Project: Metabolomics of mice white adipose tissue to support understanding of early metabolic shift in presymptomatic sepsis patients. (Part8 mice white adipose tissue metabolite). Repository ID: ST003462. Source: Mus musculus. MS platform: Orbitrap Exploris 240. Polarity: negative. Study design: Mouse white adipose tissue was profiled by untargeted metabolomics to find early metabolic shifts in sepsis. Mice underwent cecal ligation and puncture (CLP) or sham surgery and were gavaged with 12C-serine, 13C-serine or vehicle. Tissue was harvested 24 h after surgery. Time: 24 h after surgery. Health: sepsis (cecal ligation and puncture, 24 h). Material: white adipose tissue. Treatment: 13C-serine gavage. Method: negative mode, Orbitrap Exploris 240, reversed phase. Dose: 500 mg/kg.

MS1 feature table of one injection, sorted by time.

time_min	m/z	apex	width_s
9.42	492.195	8.0e4	9
9.42	102.934	7.5e4	15
9.42	458.862	4.5e4	59
9.44	529.306	2.8e5	4
9.44	99.926	1.6e5	4
9.44	361.167	1.0e5	3
9.44	378.157	7.7e4	4
9.44	121.905	6.7e4	3
9.44	241.914	6.6e4	34
9.44	484.163	5.9e4	9
9.44	165.844	4.6e4	18
9.46	393.172	3.2e5	6
9.46	562.316	2.0e5	4
9.46	223.901	1.5e5	27
9.46	461.159	1.3e5	7
9.46	471.115	1.1e5	7
9.46	482.166	8.8e4	8
9.46	529.147	5.5e4	8
9.46	502.224	5.4e4	7
9.46	191.932	5.0e4	15
9.46	289.895	4.7e4	64
9.47	123.902	2.4e5	47
9.47	410.162	1.2e5	6
9.47	539.102	9.7e4	7
9.47	607.090	6.9e4	7
9.47	407.879	5.3e4	35
9.47	175.962	5.2e4	50
9.47	384.874	5.1e4	9
9.47	221.843	4.8e4	24
9.47	318.798	4.4e4	31
9.47	380.922	4.3e4	49
9.48	219.951	1.0e5	38
9.48	675.078	6.7e4	5
9.49	666.060	6.1e4	14
9.49	204.018	5.0e4	59
9.49	544.818	4.6e4	45
9.49	402.867	4.3e4	84
9.50	573.332	1.9e5	4
9.50	223.951	4.3e4	30
9.52	327.831	4.9e4	66
